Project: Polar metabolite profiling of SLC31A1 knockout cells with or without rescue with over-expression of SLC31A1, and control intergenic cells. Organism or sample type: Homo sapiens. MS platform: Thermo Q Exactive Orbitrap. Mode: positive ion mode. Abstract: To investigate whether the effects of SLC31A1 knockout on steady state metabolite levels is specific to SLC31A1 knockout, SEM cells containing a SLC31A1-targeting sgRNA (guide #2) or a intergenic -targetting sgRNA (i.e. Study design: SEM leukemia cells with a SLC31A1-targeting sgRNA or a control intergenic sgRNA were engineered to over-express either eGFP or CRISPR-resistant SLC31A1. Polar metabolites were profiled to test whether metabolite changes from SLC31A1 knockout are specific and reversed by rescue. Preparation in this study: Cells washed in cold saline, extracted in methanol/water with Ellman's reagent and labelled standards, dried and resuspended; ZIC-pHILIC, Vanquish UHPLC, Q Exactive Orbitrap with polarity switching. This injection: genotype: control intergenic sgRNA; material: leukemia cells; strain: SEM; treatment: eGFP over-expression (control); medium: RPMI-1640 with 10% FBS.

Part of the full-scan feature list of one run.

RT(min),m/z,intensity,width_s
11.22,98.071,7.5e6,10
11.22,140.082,6.6e6,8
11.30,176.106,7.9e6,8
11.30,135.079,5.3e6,8
11.30,111.079,4.0e6,8
11.35,74.096,3.7e6,10
11.35,111.092,3.4e6,8
11.38,98.071,1.4e7,11
11.38,284.070,5.8e6,6
11.41,305.098,4.5e6,8
11.68,124.087,2.8e7,18
11.68,98.071,1.5e7,13
11.73,284.070,6.7e6,16
11.87,98.071,1.2e7,8
11.87,284.070,9.1e6,15
11.95,613.160,3.9e6,13
12.09,83.060,4.7e6,23
12.09,74.096,4.6e6,24
12.09,148.060,4.0e6,10
12.17,184.073,7.3e6,29
12.17,147.076,3.7e6,11
12.17,87.092,3.5e6,16
12.22,98.071,1.2e7,5
12.41,212.095,9.7e6,41
12.41,483.992,5.2e6,11
12.44,118.086,4.6e6,26
12.52,133.097,4.5e6,7
12.82,161.128,5.8e6,20
12.82,146.165,3.6e6,31
12.87,83.060,3.9e6,8
12.93,74.096,3.6e6,15
12.96,83.060,4.6e6,5
13.09,523.998,4.1e6,13
13.23,83.060,5.6e6,10
13.53,146.165,1.0e7,11
13.53,132.102,7.9e6,13
13.53,186.222,7.2e6,26
13.53,118.086,6.6e6,42
13.53,130.159,3.8e6,36
13.53,218.186,3.8e6,19
13.53,171.113,3.5e6,42
13.63,155.127,1.5e7,8
13.63,147.113,9.1e6,15
13.63,137.103,8.0e6,11
13.63,130.086,5.4e6,13
13.74,344.059,2.2e7,11
13.74,322.077,1.9e7,15
13.74,360.033,3.6e6,11
13.77,124.087,8.7e6,10
13.80,132.102,8.6e6,8
13.80,367.135,6.5e6,10
13.93,124.087,1.4e7,6
13.99,98.071,4.7e6,8
14.12,83.060,5.3e6,18
14.15,124.087,7.8e6,6
14.15,98.071,5.1e6,8
14.26,175.119,3.3e8,19
14.26,185.127,7.3e7,19
14.26,130.097,5.9e6,24
14.26,176.116,4.6e6,19
14.26,104.107,3.5e6,6
14.26,184.124,3.5e6,19
14.26,158.092,3.5e6,19
14.28,127.098,4.0e6,10
14.42,127.098,3.6e6,6
14.80,118.086,6.7e6,143
15.67,212.095,1.1e7,183
15.67,171.113,3.5e6,186
15.69,132.102,7.3e6,98
15.69,72.081,3.5e6,88
16.07,132.102,6.6e6,88
16.73,72.081,3.9e6,55
16.75,118.086,6.3e6,54
16.94,72.081,4.2e6,15
16.94,89.107,3.8e6,55
17.41,136.062,7.6e6,124
17.43,128.953,5.4e6,16
17.43,104.107,4.8e6,36
17.43,129.139,3.7e6,54
17.49,146.165,2.3e7,176
17.49,72.081,4.9e6,26
17.49,89.107,4.2e6,28
17.70,128.948,3.6e6,11
17.73,234.077,3.5e6,33
17.76,130.958,3.6e6,32
17.78,318.900,1.6e7,29
17.78,402.882,1.4e7,27
17.78,486.864,5.3e6,29
17.78,676.811,4.6e6,24
17.78,464.883,3.9e6,25
17.84,128.953,5.5e8,32
17.84,274.910,1.7e8,29
17.84,340.882,9.0e7,27
17.84,380.874,7.5e7,25
17.84,168.946,5.1e7,32
17.84,486.839,4.2e7,24
17.84,552.810,3.8e7,24
17.84,208.938,2.7e7,29
17.84,592.803,2.0e7,24
17.84,354.895,1.3e7,24
